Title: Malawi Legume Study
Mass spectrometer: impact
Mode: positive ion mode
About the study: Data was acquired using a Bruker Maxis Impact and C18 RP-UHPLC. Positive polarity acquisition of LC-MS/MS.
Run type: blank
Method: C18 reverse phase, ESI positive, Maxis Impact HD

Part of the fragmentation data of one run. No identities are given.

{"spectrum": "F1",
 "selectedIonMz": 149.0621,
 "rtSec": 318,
 "peaks": [[95.062,3],[105.032,11],[106.038,6],[106.905,2],[124.018,3],[126.012,3],[149.060,100]]}

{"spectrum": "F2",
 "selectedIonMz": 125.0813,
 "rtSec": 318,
 "peaks": [[84.961,100],[107.059,20],[112.040,22],[123.084,17],[125.081,91]]}

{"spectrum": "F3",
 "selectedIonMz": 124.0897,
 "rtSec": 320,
 "peaks": [[123.089,14],[124.029,11],[124.088,100]]}

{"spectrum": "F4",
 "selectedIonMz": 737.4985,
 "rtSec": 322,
 "peaks": [[117.076,13],[184.076,16],[229.116,7],[262.919,6],[365.134,6],[428.503,9],[444.103,7],[549.128,7],[574.327,7],[577.981,8],[588.753,9],[650.962,8],[734.562,6],[737.503,100]]}

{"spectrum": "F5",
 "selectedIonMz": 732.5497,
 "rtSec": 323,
 "peaks": [[175.132,41],[176.131,34],[181.077,29],[184.075,94],[186.992,30],[270.978,29],[291.215,33],[603.973,29],[637.077,32],[669.016,30],[689.289,30],[708.011,30],[716.516,37],[732.549,100]]}

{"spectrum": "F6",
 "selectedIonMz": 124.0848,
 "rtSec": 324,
 "peaks": [[78.915,7],[84.042,6],[84.079,4],[115.956,3],[124.087,100]]}

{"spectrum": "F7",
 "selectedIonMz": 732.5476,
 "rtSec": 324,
 "peaks": [[99.987,13],[117.096,11],[159.135,17],[184.072,14],[233.182,19],[291.218,11],[337.103,24],[383.990,12],[560.552,12],[715.057,22],[715.529,21],[716.538,14],[730.966,16],[732.544,100]]}

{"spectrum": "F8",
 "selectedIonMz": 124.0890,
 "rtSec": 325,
 "peaks": [[83.011,6],[83.060,4],[84.952,5],[124.087,100]]}

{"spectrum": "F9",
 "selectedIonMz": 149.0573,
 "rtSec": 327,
 "peaks": [[91.056,14],[96.069,12],[105.032,100],[107.056,9],[121.033,13]]}

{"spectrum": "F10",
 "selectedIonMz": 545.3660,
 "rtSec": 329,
 "peaks": [[256.046,7],[265.153,10],[297.895,10],[337.105,24],[349.126,7],[357.226,6],[373.038,7],[398.243,8],[450.046,7],[487.543,10],[504.313,8],[516.153,7],[542.359,7],[545.366,100]]}

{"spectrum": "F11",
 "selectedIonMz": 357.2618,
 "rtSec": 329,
 "peaks": [[74.976,12],[75.003,12],[90.976,10],[105.032,14],[163.072,8],[205.044,8],[207.955,8],[215.025,8],[259.039,13],[296.937,9],[309.058,7],[341.255,8],[355.285,24],[357.261,100]]}

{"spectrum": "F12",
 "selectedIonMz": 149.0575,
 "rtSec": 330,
 "peaks": [[105.034,22],[116.013,4],[130.081,2],[132.103,2],[134.010,3],[137.045,3],[149.059,100]]}

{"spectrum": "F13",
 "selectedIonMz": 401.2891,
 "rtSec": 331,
 "peaks": [[77.018,7],[153.066,7],[207.161,6],[215.024,8],[225.934,6],[228.980,7],[235.981,7],[284.264,7],[362.017,6],[366.998,11],[398.210,9],[399.277,12],[399.307,34],[401.286,100]]}

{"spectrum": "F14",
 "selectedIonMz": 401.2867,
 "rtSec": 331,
 "peaks": [[80.947,4],[97.030,4],[212.945,4],[235.136,7],[264.148,5],[297.066,4],[333.761,4],[357.994,4],[381.111,4],[381.741,5],[397.046,4],[399.254,5],[399.309,31],[401.288,100]]}

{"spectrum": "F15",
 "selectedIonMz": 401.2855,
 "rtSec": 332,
 "peaks": [[177.020,4],[197.017,7],[197.108,3],[228.171,4],[242.896,4],[250.960,4],[267.939,3],[320.175,4],[330.184,5],[330.880,5],[359.973,4],[381.307,5],[399.304,18],[401.289,100]]}

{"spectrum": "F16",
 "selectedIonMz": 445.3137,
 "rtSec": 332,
 "peaks": [[150.901,6],[155.986,8],[215.024,11],[227.125,6],[340.947,8],[349.138,8],[369.183,6],[400.996,6],[405.064,7],[434.246,6],[443.276,7],[443.333,11],[443.397,7],[445.318,100]]}

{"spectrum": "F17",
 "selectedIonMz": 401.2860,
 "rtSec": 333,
 "peaks": [[99.985,7],[124.874,6],[160.991,8],[197.081,6],[294.932,7],[318.116,7],[342.999,7],[353.121,6],[366.000,6],[367.069,6],[378.012,6],[399.217,9],[399.316,13],[401.292,100]]}

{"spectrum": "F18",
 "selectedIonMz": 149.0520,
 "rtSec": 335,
 "peaks": [[95.052,17],[105.033,100],[106.039,16],[131.999,15],[137.966,10]]}

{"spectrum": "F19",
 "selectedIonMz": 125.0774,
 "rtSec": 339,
 "peaks": [[84.936,19],[84.960,100],[93.984,36],[97.030,17],[102.972,58],[120.978,17]]}

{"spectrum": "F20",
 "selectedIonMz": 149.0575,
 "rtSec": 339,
 "peaks": [[105.035,20],[107.049,7],[132.105,4],[149.059,100]]}

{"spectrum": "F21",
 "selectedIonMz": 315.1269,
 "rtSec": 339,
 "peaks": [[105.033,12],[149.059,100],[150.063,19],[313.241,4]]}

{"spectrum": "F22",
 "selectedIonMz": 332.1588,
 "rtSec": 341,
 "peaks": [[105.035,11],[149.060,100],[150.063,15],[165.072,3],[179.002,3],[187.095,4],[190.956,6],[209.108,3],[220.080,5],[228.984,2],[238.028,4],[244.090,3],[297.048,3],[308.903,3]]}

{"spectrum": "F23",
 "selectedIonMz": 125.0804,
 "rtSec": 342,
 "peaks": [[74.936,10],[83.061,17],[84.959,100],[102.972,10],[108.063,14],[125.084,69]]}

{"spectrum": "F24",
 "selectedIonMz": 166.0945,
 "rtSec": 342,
 "peaks": [[83.052,5],[84.961,8],[102.970,9],[120.988,10],[124.086,48],[125.070,8],[125.090,7],[125.983,6],[133.059,8],[143.998,7],[149.018,11],[162.001,5],[166.098,100]]}

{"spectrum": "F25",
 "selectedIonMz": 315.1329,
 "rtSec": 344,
 "peaks": [[105.033,11],[149.059,100],[150.063,16],[313.240,3]]}

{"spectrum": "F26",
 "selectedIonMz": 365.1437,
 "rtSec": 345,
 "peaks": [[90.980,91],[124.077,75],[157.102,72],[169.015,100],[170.080,91],[184.085,78],[265.113,69],[291.193,69],[301.158,97],[321.194,75],[322.401,87],[327.711,78],[330.177,87],[363.358,78]]}

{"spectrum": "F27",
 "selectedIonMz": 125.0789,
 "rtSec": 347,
 "peaks": [[83.062,23],[84.961,47],[97.099,7],[116.974,8],[125.083,100]]}

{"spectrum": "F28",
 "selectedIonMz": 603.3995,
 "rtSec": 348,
 "peaks": [[98.980,9],[267.275,11],[270.945,8],[287.140,10],[302.131,12],[335.078,14],[337.051,9],[341.305,43],[376.060,9],[421.193,8],[465.040,9],[565.330,12],[583.300,14],[603.406,100]]}

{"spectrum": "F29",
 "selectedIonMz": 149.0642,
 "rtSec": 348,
 "peaks": [[105.032,21],[110.081,2],[149.060,100]]}

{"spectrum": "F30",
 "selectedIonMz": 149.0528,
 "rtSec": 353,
 "peaks": [[105.008,12],[105.034,100],[109.851,22]]}

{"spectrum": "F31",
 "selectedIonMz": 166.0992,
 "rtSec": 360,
 "peaks": [[82.062,7],[84.957,8],[113.058,5],[124.087,100],[125.032,5],[125.077,7],[135.044,6],[148.037,10],[152.964,7],[162.004,4],[166.097,91]]}

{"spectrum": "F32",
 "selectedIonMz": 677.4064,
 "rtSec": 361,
 "peaks": [[137.054,8],[213.081,8],[220.946,9],[335.128,7],[337.104,82],[338.106,9],[339.108,9],[365.081,8],[365.136,100],[366.108,7],[366.132,10],[417.490,7],[631.400,12],[677.409,17]]}

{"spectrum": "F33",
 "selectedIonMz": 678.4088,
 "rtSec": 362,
 "peaks": [[209.040,7],[277.982,6],[337.105,58],[338.090,9],[365.136,100],[366.138,22],[382.953,7],[493.763,6],[507.202,6],[631.413,14],[633.409,8],[639.280,8],[661.433,6],[678.410,28]]}

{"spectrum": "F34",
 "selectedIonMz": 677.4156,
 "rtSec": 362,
 "peaks": [[87.044,6],[265.923,6],[284.027,7],[311.908,6],[327.157,6],[336.955,7],[337.105,58],[338.105,17],[364.431,8],[365.136,100],[367.144,6],[573.352,7],[657.697,6],[677.407,93]]}

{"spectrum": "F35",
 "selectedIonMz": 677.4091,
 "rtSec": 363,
 "peaks": [[113.095,7],[210.903,6],[337.105,69],[338.104,22],[365.137,100],[366.137,13],[367.133,15],[400.197,5],[542.313,5],[591.247,5],[633.136,5],[639.282,5],[674.466,8],[677.410,81]]}

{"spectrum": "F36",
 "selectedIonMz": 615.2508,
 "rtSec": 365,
 "peaks": [[173.024,8],[243.944,7],[312.295,8],[332.040,7],[337.040,8],[337.108,100],[338.103,8],[341.313,14],[350.949,7],[381.127,7],[435.217,7],[498.967,10],[540.021,10],[604.029,7]]}

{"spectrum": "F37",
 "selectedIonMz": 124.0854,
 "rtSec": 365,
 "peaks": [[123.059,3],[123.091,6],[124.042,9],[124.087,100]]}

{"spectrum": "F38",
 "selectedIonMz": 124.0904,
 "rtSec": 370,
 "peaks": [[84.044,100],[102.972,70]]}

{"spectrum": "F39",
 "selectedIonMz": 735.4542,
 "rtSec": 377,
 "peaks": [[87.045,8],[125.000,5],[136.059,6],[137.058,5],[155.044,8],[184.073,19],[208.847,5],[216.923,6],[388.159,6],[503.139,7],[678.147,6],[689.443,14],[690.451,10],[735.451,100]]}

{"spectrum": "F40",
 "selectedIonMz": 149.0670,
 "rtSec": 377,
 "peaks": [[105.035,100]]}

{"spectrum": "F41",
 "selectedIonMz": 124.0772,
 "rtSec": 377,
 "peaks": [[83.061,44],[107.055,100]]}

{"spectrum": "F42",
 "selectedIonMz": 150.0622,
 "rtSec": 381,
 "peaks": [[89.061,19],[105.012,23],[105.034,100],[106.035,21],[108.076,21],[128.021,18],[132.926,21],[134.071,25],[150.063,52]]}

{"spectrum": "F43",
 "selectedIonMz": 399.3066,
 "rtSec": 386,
 "peaks": [[85.028,11],[134.959,8],[160.046,8],[197.116,7],[199.125,10],[215.996,8],[332.947,11],[337.105,7],[367.002,9],[370.200,10],[377.002,13],[387.009,8],[397.279,8],[399.310,100]]}

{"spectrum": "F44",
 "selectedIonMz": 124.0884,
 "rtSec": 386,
 "peaks": [[75.945,2],[83.056,6],[90.949,2],[124.086,100]]}

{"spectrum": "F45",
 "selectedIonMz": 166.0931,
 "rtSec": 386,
 "peaks": [[84.046,11],[84.961,8],[124.087,100],[125.087,9],[143.998,13],[149.074,14],[151.011,12]]}

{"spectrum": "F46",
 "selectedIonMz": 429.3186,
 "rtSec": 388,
 "peaks": [[158.968,8],[195.139,7],[266.989,12],[271.927,7],[282.690,10],[333.958,6],[344.153,9],[367.150,6],[372.007,6],[383.227,6],[400.068,12],[408.776,11],[421.684,8],[429.319,100]]}

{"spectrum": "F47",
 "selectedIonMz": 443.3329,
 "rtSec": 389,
 "peaks": [[116.071,6],[156.078,6],[193.053,6],[221.974,7],[389.174,11],[391.445,8],[415.235,8],[425.253,6],[425.313,6],[441.255,6],[441.285,6],[441.344,6],[441.418,7],[443.334,100]]}

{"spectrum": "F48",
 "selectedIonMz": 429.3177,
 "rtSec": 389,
 "peaks": [[87.044,7],[155.101,20],[163.073,8],[197.019,10],[274.989,6],[305.958,6],[311.233,7],[317.031,7],[336.666,7],[381.876,8],[386.101,7],[409.276,7],[427.269,9],[429.324,100]]}

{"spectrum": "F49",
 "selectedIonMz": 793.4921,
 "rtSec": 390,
 "peaks": [[134.085,7],[292.241,12],[341.188,7],[341.303,9],[392.001,7],[415.803,6],[501.905,8],[676.001,7],[678.322,9],[747.459,7],[747.498,13],[748.485,21],[789.547,8],[793.490,100]]}

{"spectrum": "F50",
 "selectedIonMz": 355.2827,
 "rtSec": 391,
 "peaks": [[77.005,7],[95.016,8],[98.986,7],[172.117,6],[211.054,7],[226.145,9],[227.975,7],[288.901,8],[325.864,6],[330.992,7],[331.301,12],[353.061,7],[353.240,9],[355.281,100]]}

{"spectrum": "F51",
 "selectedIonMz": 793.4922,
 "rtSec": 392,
 "peaks": [[169.031,8],[179.113,7],[184.070,14],[203.130,7],[249.255,8],[293.351,7],[319.214,8],[403.216,7],[495.172,9],[689.449,9],[721.788,9],[747.466,14],[789.535,7],[793.491,100]]}

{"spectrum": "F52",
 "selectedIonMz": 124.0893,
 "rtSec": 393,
 "peaks": [[79.055,3],[84.055,3],[107.064,5],[124.087,100]]}

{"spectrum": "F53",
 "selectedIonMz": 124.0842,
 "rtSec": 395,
 "peaks": [[109.099,3],[124.087,100]]}

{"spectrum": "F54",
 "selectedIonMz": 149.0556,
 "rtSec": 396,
 "peaks": [[105.036,100],[121.073,25],[121.882,29]]}

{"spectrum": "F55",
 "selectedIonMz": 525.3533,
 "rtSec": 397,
 "peaks": [[117.092,17],[124.997,9],[135.078,14],[166.068,10],[172.014,9],[184.073,16],[186.128,11],[194.040,8],[247.095,9],[320.982,9],[334.080,11],[390.277,13],[485.073,10],[525.353,100]]}

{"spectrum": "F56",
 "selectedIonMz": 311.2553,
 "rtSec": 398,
 "peaks": [[105.031,8],[109.062,7],[141.125,11],[149.057,16],[209.116,8],[211.048,6],[212.158,6],[230.139,6],[255.104,14],[266.187,7],[270.297,11],[272.018,8],[309.121,15],[311.257,100]]}

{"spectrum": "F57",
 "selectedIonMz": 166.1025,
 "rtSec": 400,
 "peaks": [[83.059,6],[84.047,8],[107.083,4],[124.086,100],[125.068,7],[126.077,9],[131.027,7],[143.996,10],[148.085,13],[151.014,7],[162.016,9]]}

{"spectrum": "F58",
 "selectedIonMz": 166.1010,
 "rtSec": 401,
 "peaks": [[83.020,6],[84.958,13],[124.086,100],[125.093,4],[126.072,5],[138.106,4],[150.070,13],[166.098,91]]}

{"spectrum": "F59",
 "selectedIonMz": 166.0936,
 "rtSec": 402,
 "peaks": [[83.058,6],[84.959,22],[124.086,100],[125.082,6],[143.996,9],[148.082,7],[150.070,7],[166.096,75]]}

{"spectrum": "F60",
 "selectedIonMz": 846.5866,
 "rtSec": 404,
 "peaks": [[87.042,46],[197.016,13],[200.861,13],[254.897,13],[333.982,15],[337.105,13],[337.215,16],[338.112,22],[577.447,16],[706.145,13],[805.537,23],[843.498,13],[843.553,15],[846.588,100]]}

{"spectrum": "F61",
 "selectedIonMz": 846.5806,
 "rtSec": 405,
 "peaks": [[87.045,33],[104.045,12],[117.082,12],[216.163,15],[234.886,12],[259.127,19],[337.101,24],[343.221,13],[459.345,13],[543.172,16],[557.397,12],[661.270,15],[828.087,14],[846.589,100]]}

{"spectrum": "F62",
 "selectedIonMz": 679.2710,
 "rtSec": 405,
 "peaks": [[80.951,7],[155.100,6],[264.262,8],[287.940,6],[297.123,6],[313.288,6],[337.105,70],[338.110,9],[365.140,100],[367.150,6],[636.058,9],[652.873,7],[664.029,6],[677.429,10]]}

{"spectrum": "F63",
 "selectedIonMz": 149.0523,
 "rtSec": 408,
 "peaks": [[105.033,100],[106.034,15]]}

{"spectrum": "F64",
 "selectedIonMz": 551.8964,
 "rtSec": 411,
 "peaks": [[117.090,100],[129.070,33],[157.103,43],[175.137,93],[215.143,40],[284.042,38],[290.907,37],[301.149,48],[337.100,43],[398.907,38],[407.068,38],[447.891,36],[528.758,33],[547.968,36]]}

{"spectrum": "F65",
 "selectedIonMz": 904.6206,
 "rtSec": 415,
 "peaks": [[87.044,59],[195.968,28],[231.055,28],[281.145,38],[337.098,31],[373.024,21],[435.929,23],[512.225,36],[666.487,30],[743.410,26],[863.587,34],[863.678,24],[879.505,36],[904.619,100]]}

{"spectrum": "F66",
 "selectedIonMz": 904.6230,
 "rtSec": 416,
 "peaks": [[87.043,98],[117.088,26],[191.010,34],[198.081,26],[226.951,35],[315.087,25],[429.902,25],[430.906,27],[487.336,25],[660.605,28],[728.528,25],[734.355,25],[863.594,75],[904.629,100]]}

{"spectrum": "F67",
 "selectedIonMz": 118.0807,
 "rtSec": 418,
 "peaks": [[100.076,100]]}

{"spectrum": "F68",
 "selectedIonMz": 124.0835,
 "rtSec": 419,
 "peaks": [[84.043,2],[84.963,2],[124.087,100]]}

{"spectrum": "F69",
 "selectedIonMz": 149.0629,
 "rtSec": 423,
 "peaks": [[105.033,20],[106.040,3],[121.032,5],[149.059,100]]}

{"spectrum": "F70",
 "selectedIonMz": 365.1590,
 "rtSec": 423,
 "peaks": [[80.949,35],[99.043,22],[107.966,22],[150.087,33],[184.060,28],[211.098,23],[215.088,28],[228.141,100],[231.012,22],[252.946,32],[301.172,25],[332.274,21],[363.202,22],[363.253,21]]}

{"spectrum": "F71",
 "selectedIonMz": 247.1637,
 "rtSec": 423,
 "peaks": [[102.968,9],[115.054,6],[120.083,8],[124.086,100],[125.091,9],[136.089,8],[148.089,7],[168.050,8],[183.997,8],[207.138,9],[212.136,25],[215.141,7],[221.151,10],[237.065,12]]}

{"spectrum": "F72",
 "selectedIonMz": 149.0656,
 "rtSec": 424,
 "peaks": [[80.945,27],[95.050,30],[105.039,100],[106.038,34],[108.917,27],[123.964,39]]}

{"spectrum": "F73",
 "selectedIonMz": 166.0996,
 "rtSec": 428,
 "peaks": [[84.956,3],[124.067,15],[124.087,100],[125.054,5],[125.072,4],[125.092,4],[138.102,4],[148.085,4],[151.016,5],[166.099,84]]}

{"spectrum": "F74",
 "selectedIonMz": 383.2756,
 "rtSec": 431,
 "peaks": [[87.042,8],[104.007,7],[123.042,9],[169.046,7],[169.159,9],[179.141,11],[210.781,6],[211.243,7],[304.975,5],[381.141,11],[383.279,100]]}

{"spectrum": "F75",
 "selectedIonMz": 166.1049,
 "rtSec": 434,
 "peaks": [[84.043,7],[124.089,100],[125.073,29],[147.966,7],[148.088,19],[162.005,7]]}

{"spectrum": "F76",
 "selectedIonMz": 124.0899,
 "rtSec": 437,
 "peaks": [[83.061,2],[84.053,1],[107.066,1],[113.965,1],[124.087,100]]}

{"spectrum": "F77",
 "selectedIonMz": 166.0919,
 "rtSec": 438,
 "peaks": [[80.949,5],[81.043,7],[119.975,5],[121.096,6],[123.079,7],[124.085,100],[125.089,16],[143.991,9],[149.091,5]]}

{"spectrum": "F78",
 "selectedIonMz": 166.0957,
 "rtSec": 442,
 "peaks": [[85.035,3],[106.082,4],[107.062,2],[109.076,2],[119.087,3],[124.088,73],[125.056,4],[139.102,3],[148.076,6],[149.075,2],[152.866,3],[166.099,100]]}

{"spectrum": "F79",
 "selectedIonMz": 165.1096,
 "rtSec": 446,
 "peaks": [[119.975,8],[122.071,6],[123.085,9],[124.064,6],[124.088,100],[148.091,6],[148.116,13],[149.072,7],[165.114,62]]}

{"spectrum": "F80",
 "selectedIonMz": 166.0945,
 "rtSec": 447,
 "peaks": [[84.046,6],[107.062,4],[123.088,4],[124.087,100],[125.084,22],[138.067,5],[148.089,7],[149.070,4],[151.003,5],[166.098,75]]}

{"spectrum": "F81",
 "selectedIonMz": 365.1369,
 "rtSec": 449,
 "peaks": [[90.983,3],[99.082,2],[103.076,3],[159.122,2],[184.061,2],[226.956,2],[243.088,2],[283.065,2],[305.165,2],[320.933,2],[321.126,2],[337.751,3],[363.199,3],[365.140,100]]}

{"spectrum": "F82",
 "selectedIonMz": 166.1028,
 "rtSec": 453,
 "peaks": [[80.947,8],[81.042,11],[107.042,6],[123.094,8],[124.007,7],[124.087,100],[125.068,11],[148.081,8],[149.089,6]]}

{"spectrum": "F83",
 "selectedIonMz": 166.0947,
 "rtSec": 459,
 "peaks": [[81.045,3],[84.963,4],[90.056,3],[99.066,4],[124.064,3],[124.088,100],[125.073,14],[126.083,7]]}

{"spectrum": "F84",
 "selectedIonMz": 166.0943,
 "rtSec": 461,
 "peaks": [[81.046,3],[83.060,4],[84.043,2],[84.955,2],[124.088,62],[125.069,3],[126.079,2],[127.049,2],[148.089,6],[150.067,3],[151.010,2],[166.098,100]]}

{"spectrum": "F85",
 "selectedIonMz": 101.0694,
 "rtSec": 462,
 "peaks": [[83.087,5],[97.028,10],[98.011,12],[101.071,100]]}

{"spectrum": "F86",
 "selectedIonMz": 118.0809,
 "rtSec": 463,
 "peaks": [[94.944,100]]}

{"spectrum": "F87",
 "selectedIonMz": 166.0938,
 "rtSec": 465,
 "peaks": [[83.062,4],[107.064,5],[108.009,3],[124.026,4],[124.088,63],[125.052,3],[125.088,11],[141.969,5],[148.088,15],[166.097,100]]}

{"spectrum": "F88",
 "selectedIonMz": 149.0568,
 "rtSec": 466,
 "peaks": [[96.894,8],[105.019,5],[106.035,4],[106.051,3],[107.057,6],[123.079,3],[131.068,7],[134.074,7],[149.060,100]]}

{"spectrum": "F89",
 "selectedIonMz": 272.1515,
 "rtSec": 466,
 "peaks": [[121.100,8],[149.072,7],[172.013,6],[180.072,5],[214.067,6],[230.142,23],[237.186,5],[243.911,10],[256.149,6],[270.230,10],[270.280,100],[272.155,61]]}

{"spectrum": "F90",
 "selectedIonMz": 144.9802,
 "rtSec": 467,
 "peaks": [[76.935,5],[85.042,9],[104.042,4],[120.964,4],[121.967,100],[130.024,4],[131.964,14],[144.983,19]]}

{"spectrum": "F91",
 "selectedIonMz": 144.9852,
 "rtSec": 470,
 "peaks": [[85.041,16],[87.019,5],[104.029,8],[121.966,100],[123.964,13],[131.962,19]]}
